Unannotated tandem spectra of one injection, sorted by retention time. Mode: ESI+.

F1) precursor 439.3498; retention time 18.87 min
Mid-size peaks [10-30%]:
119.0863, 219.1725
Big peaks [above 30% of base peak]:
95.0856, 99.0808, 107.0850, 109.1015, 121.1020, 123.1167, 135.1169, 147.1165, 159.1163, 161.1342, 175.1483, 187.1472, 189.1643, 191.1798, 205.1589, 215.1785, 217.1607, 381.3135, 421.3488, 439.3554

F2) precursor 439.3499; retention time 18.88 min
Big peaks [above 30% of base peak]:
95.0855, 99.0804, 107.0840, 109.1021, 119.0848, 121.1010, 123.1154, 133.1006, 159.1164, 161.1319, 175.1487, 187.1500, 189.1619, 201.1660, 205.1583, 215.1789, 217.1592, 217.1889, 233.1907, 381.3172, 421.3434, 439.3563

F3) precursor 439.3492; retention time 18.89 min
Big peaks [above 30% of base peak]:
95.0845, 99.0800, 107.0848, 109.1006, 119.0851, 121.1010, 133.0992, 135.1142, 147.1164, 159.1161, 161.1322, 173.1329, 175.1468, 187.1476, 199.1481, 201.1632, 205.1585, 215.1792, 217.1583, 381.3112, 421.3463, 439.3500

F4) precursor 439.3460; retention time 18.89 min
Mid-size peaks [10-30%]:
133.1028, 163.1460, 219.1737
Big peaks [above 30% of base peak]:
95.0852, 99.0800, 107.0843, 109.1016, 121.1014, 123.1161, 135.1168, 147.1173, 159.1167, 161.1327, 175.1502, 187.1464, 189.1659, 205.1579, 215.1779, 217.1592, 233.1895, 381.3133, 421.3454

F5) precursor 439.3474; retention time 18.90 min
Mid-size peaks [10-30%]:
123.1155, 147.1170, 187.1468, 233.1920
Big peaks [above 30% of base peak]:
95.0849, 99.0806, 107.0840, 109.1016, 121.1020, 135.1159, 159.1160, 161.1341, 163.1478, 173.1293, 175.1491, 189.1623, 191.1805, 201.1591, 205.1595, 215.1808, 217.1615, 381.3139

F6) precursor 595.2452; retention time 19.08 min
Small peaks [below 10%]:
74.0393
Big peaks [above 30% of base peak]:
595.2532

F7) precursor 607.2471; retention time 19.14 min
Small peaks [below 10%]:
547.2297
Big peaks [above 30% of base peak]:
607.2556

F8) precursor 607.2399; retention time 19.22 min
Big peaks [above 30% of base peak]:
136.1232, 393.3228, 405.1127, 547.2333, 548.2465, 579.2641, 581.7253

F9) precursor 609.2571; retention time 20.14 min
Big peaks [above 30% of base peak]:
313.3085, 515.2325, 550.2621, 591.2787, 592.2466, 607.2455, 607.3042

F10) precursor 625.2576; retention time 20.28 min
Big peaks [above 30% of base peak]:
147.0997, 538.2721, 565.2223, 566.2516, 581.2844

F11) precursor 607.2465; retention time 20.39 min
Big peaks [above 30% of base peak]:
547.2618, 548.2269

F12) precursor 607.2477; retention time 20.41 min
Small peaks [below 10%]:
547.2332, 548.2208
Big peaks [above 30% of base peak]:
607.2540

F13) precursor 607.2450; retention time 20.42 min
Small peaks [below 10%]:
447.1786, 519.9750, 547.2280, 548.2418, 555.6918
Big peaks [above 30% of base peak]:
607.2528

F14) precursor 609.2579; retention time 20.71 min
Small peaks [below 10%]:
549.2404, 550.2546, 577.2490, 591.4942, 592.4258, 593.2507
Mid-size peaks [10-30%]:
531.2400, 559.2413
Big peaks [above 30% of base peak]:
591.2584, 592.2618

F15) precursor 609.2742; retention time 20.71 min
Small peaks [below 10%]:
95.0828, 531.2454, 549.2529, 550.2377, 559.2244, 592.2614, 593.2923
Mid-size peaks [10-30%]:
591.2581
Big peaks [above 30% of base peak]:
609.2692

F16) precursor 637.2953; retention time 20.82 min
Small peaks [below 10%]:
241.1278, 525.1968
Mid-size peaks [10-30%]:
582.2513
Big peaks [above 30% of base peak]:
581.2474, 637.3015

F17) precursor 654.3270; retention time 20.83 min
Small peaks [below 10%]:
525.1896, 582.2417, 638.4709, 639.3206, 639.6821
Mid-size peaks [10-30%]:
581.2454
Big peaks [above 30% of base peak]:
637.3083, 638.3130

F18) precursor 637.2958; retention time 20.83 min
Small peaks [below 10%]:
83.0543, 393.0820, 394.0806, 539.3788, 583.2419
Mid-size peaks [10-30%]:
393.1166, 525.1755
Big peaks [above 30% of base peak]:
581.2418, 582.2487

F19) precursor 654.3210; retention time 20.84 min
Small peaks [below 10%]:
457.3757, 582.2351, 582.3424, 610.0132, 640.3179
Mid-size peaks [10-30%]:
581.2440, 639.3577
Big peaks [above 30% of base peak]:
637.3089, 638.3117

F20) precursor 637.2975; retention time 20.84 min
Small peaks [below 10%]:
337.0121, 393.0848, 509.1824, 526.1740, 582.3363, 582.4343, 583.2576
Mid-size peaks [10-30%]:
525.1785
Big peaks [above 30% of base peak]:
581.2349, 582.2450, 637.3054

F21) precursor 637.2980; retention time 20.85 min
Small peaks [below 10%]:
189.1708, 393.0798, 469.1604, 525.2179, 582.3698, 583.2709, 622.3315
Mid-size peaks [10-30%]:
582.2490
Big peaks [above 30% of base peak]:
581.2432, 637.3016

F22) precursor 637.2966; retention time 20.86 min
Small peaks [below 10%]:
330.1859, 393.0940, 583.2770
Mid-size peaks [10-30%]:
525.1686
Big peaks [above 30% of base peak]:
581.2443, 582.2428, 637.3052

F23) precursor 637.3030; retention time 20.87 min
Small peaks [below 10%]:
393.0771
Mid-size peaks [10-30%]:
582.2483
Big peaks [above 30% of base peak]:
581.2370, 637.3112

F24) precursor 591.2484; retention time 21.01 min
Big peaks [above 30% of base peak]:
95.0566, 169.1287

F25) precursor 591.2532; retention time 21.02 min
Big peaks [above 30% of base peak]:
591.2587

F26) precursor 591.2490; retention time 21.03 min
Small peaks [below 10%]:
165.1540, 217.1487, 343.2314, 344.2234
Big peaks [above 30% of base peak]:
591.2569

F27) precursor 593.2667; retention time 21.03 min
Small peaks [below 10%]:
67.0516
Big peaks [above 30% of base peak]:
591.2599, 593.2752

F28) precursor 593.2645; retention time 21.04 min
Small peaks [below 10%]:
278.0802, 531.2268, 570.0787, 577.6341
Big peaks [above 30% of base peak]:
591.2560

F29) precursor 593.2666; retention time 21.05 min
Small peaks [below 10%]:
533.2571
Mid-size peaks [10-30%]:
591.2639
Big peaks [above 30% of base peak]:
593.2736

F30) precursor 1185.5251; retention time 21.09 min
Small peaks [below 10%]:
594.4740
Mid-size peaks [10-30%]:
595.2850
Big peaks [above 30% of base peak]:
593.2768, 594.2762

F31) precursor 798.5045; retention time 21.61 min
Small peaks [below 10%]:
283.1970, 343.2439, 465.3471, 601.4189, 603.4561, 662.4407, 798.5150
Mid-size peaks [10-30%]:
302.2225, 661.4670
Big peaks [above 30% of base peak]:
301.2153

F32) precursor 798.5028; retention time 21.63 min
Small peaks [below 10%]:
283.1998, 303.2845, 343.2321, 427.4711, 540.4706, 601.4407, 601.5116, 602.4334, 662.4499, 715.6769, 770.4268
Mid-size peaks [10-30%]:
302.2206, 661.4597
Big peaks [above 30% of base peak]:
301.2134

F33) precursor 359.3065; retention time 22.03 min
Small peaks [below 10%]:
57.0660, 72.0883, 86.1043, 110.1045, 125.1286, 137.1336
Mid-size peaks [10-30%]:
67.0523, 69.0689, 83.0844, 99.1175, 113.1334, 123.1150, 249.2511, 267.2634, 285.2748, 341.3065
Big peaks [above 30% of base peak]:
71.0855, 81.0696, 85.1002, 95.0849, 97.1003, 109.1009

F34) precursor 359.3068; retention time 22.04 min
Small peaks [below 10%]:
110.1027, 124.1193, 127.1466, 137.1314, 342.3144
Mid-size peaks [10-30%]:
67.0535, 69.0709, 83.0841, 86.1040, 97.1028, 99.1164, 111.1184, 123.1186, 267.2689, 268.2696, 285.2747, 341.3070
Big peaks [above 30% of base peak]:
71.0854, 81.0692, 85.1014, 95.0851, 109.1018

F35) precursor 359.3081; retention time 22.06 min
Small peaks [below 10%]:
72.0900, 96.0878, 113.1349, 249.2551, 285.2738
Mid-size peaks [10-30%]:
57.0708, 67.0531, 69.0697, 86.1033, 99.1156, 111.1156, 137.1347, 267.2674, 341.3076
Big peaks [above 30% of base peak]:
71.0849, 81.0697, 83.0846, 85.1004, 95.0856, 97.1018, 109.1024, 123.1154

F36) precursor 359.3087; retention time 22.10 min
Small peaks [below 10%]:
57.0701, 96.0870, 125.1289, 151.1560, 285.2780
Mid-size peaks [10-30%]:
67.0522, 69.0689, 83.0843, 99.1161, 111.1155, 113.1322, 123.1201, 137.1298, 267.2708, 303.2851, 341.3058
Big peaks [above 30% of base peak]:
71.0848, 81.0689, 85.1009, 95.0855, 97.1008, 109.1018

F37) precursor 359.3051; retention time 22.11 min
Small peaks [below 10%]:
98.1006, 137.1364, 151.1472, 249.2482, 285.2700, 342.3187
Mid-size peaks [10-30%]:
67.0543, 69.0684, 72.0902, 83.0862, 96.0925, 99.1173, 111.1155, 123.1161, 267.2686, 341.3033
Big peaks [above 30% of base peak]:
71.0856, 81.0692, 85.1002, 95.0844, 97.1003, 109.1016

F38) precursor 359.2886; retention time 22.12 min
Small peaks [below 10%]:
96.0891, 103.0773, 125.1297, 137.1324, 249.2587, 342.3045
Mid-size peaks [10-30%]:
67.0553, 69.0691, 72.0865, 83.0856, 97.1015, 99.1161, 111.1142, 123.1159, 267.2666, 285.2780
Big peaks [above 30% of base peak]:
71.0855, 81.0692, 85.1012, 95.0857, 109.1015, 341.3031

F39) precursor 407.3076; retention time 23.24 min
Small peaks [below 10%]:
93.0693, 119.0868, 121.0638, 123.1273, 162.1069, 180.1095, 197.1163, 229.2341
Mid-size peaks [10-30%]:
107.0836, 133.0997, 135.1189, 161.0987
Big peaks [above 30% of base peak]:
179.1075

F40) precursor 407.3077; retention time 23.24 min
Small peaks [below 10%]:
105.0699, 108.0875, 109.1052, 119.0828, 121.0658, 123.0384, 135.1148, 136.1171, 151.1106, 162.1018, 197.1187, 376.2512
Mid-size peaks [10-30%]:
93.0702, 107.0856, 133.0998, 161.0961, 180.1097
Big peaks [above 30% of base peak]:
179.1087

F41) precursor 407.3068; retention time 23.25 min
Small peaks [below 10%]:
93.0661, 105.0722, 113.1456, 121.0630, 137.1147, 145.1173, 151.1114, 197.1219
Mid-size peaks [10-30%]:
107.0828, 108.0912, 135.1189, 180.1105
Big peaks [above 30% of base peak]:
133.1027, 161.0959, 179.1075

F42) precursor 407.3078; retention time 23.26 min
Small peaks [below 10%]:
93.0712, 105.0801, 119.0859, 121.0702, 151.1088, 180.1107, 197.1141
Mid-size peaks [10-30%]:
107.0851, 133.0995, 135.1177, 161.0935
Big peaks [above 30% of base peak]:
179.1067

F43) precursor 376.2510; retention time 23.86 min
Big peaks [above 30% of base peak]:
209.1256, 275.1758, 292.1965, 293.1889, 302.1863, 303.1849

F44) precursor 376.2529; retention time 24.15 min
Small peaks [below 10%]:
209.1255, 303.1831
Mid-size peaks [10-30%]:
292.1964, 302.1844
Big peaks [above 30% of base peak]:
376.2562

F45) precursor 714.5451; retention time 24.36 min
Small peaks [below 10%]:
263.2464, 272.2571, 280.2685, 505.4778, 519.4785, 536.4878, 698.6160
Mid-size peaks [10-30%]:
504.4799, 517.5018, 518.5041, 535.4836, 697.5375
Big peaks [above 30% of base peak]:
262.2509, 516.4730, 534.4796, 696.5360

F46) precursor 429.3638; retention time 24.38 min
Mid-size peaks [10-30%]:
71.0867, 95.0866, 153.0890, 189.1129, 226.1985, 275.3043
Big peaks [above 30% of base peak]:
81.0663, 83.0855, 97.1006, 109.1031, 135.1177, 147.1186, 155.1069, 161.0929, 163.1476, 411.3506

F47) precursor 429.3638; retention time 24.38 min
Big peaks [above 30% of base peak]:
69.0760, 83.0898, 93.0690, 95.0873, 107.0831, 109.0989, 135.1119, 155.1118, 161.0937, 173.1282, 175.1114, 177.0934, 201.1207, 229.1560, 341.2962, 411.3686, 412.4025

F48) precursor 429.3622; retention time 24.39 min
Big peaks [above 30% of base peak]:
93.0707, 95.0860, 96.0874, 105.0690, 107.0878, 109.1032, 111.0780, 121.1009, 131.0909, 135.1128, 155.1066, 164.1460, 175.1084, 194.1811, 197.1238, 213.1638, 229.1635, 253.1948, 317.2908, 393.3361, 411.3621, 412.3574

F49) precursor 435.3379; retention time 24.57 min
Small peaks [below 10%]:
66.0625, 95.0860, 105.0679, 108.0887, 121.0671, 151.1145, 180.1064
Mid-size peaks [10-30%]:
107.0867, 133.0999, 135.1158, 161.0981
Big peaks [above 30% of base peak]:
179.1083

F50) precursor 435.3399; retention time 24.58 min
Small peaks [below 10%]:
121.0676, 135.1234, 137.0568, 162.0970, 197.1170
Mid-size peaks [10-30%]:
107.0868, 133.1038, 161.0957, 180.1079
Big peaks [above 30% of base peak]:
179.1073

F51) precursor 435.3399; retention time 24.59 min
Small peaks [below 10%]:
91.0541, 95.0608, 121.0634, 133.0975, 134.1130, 135.1101, 152.1127, 197.1195, 231.1271, 257.2560
Mid-size peaks [10-30%]:
107.0870, 161.0950, 180.1134
Big peaks [above 30% of base peak]:
179.1078

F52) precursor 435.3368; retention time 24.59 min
Small peaks [below 10%]:
71.0815, 91.0532, 93.0691, 93.0926, 121.0633, 123.0435, 135.1279, 179.2237, 197.1111, 257.2374
Mid-size peaks [10-30%]:
107.0817, 133.1011, 161.0947, 180.1076
Big peaks [above 30% of base peak]:
179.1050

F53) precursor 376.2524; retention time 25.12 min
Big peaks [above 30% of base peak]:
105.0667, 281.2236, 292.2058, 293.1903

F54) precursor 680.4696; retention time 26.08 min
Small peaks [below 10%]:
495.2583, 551.3311, 607.5640, 608.5057, 609.3893, 663.6592, 674.2589
Mid-size peaks [10-30%]:
608.3747, 665.4552
Big peaks [above 30% of base peak]:
607.3884, 663.4496, 664.4474

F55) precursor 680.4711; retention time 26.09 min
Small peaks [below 10%]:
513.2281, 551.3273, 552.3997
Mid-size peaks [10-30%]:
608.3973, 665.4722
Big peaks [above 30% of base peak]:
607.3909, 663.4487, 664.4589

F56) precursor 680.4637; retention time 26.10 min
Small peaks [below 10%]:
407.2552, 495.2682, 551.3210, 607.5483
Mid-size peaks [10-30%]:
608.4006, 665.4690
Big peaks [above 30% of base peak]:
607.3907, 663.4532, 664.4590

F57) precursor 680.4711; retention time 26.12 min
Small peaks [below 10%]:
439.2177, 454.1898, 609.3854, 664.5999, 665.4498
Mid-size peaks [10-30%]:
551.3277, 608.3865
Big peaks [above 30% of base peak]:
607.3892, 663.4510, 664.4686

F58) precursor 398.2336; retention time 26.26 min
Big peaks [above 30% of base peak]:
379.2618

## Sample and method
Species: Eremophila hughesii
Mass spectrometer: micrOTOF-Q II
Setting: eremean
Material: leaf extract
Phylogenetic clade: h12
Study: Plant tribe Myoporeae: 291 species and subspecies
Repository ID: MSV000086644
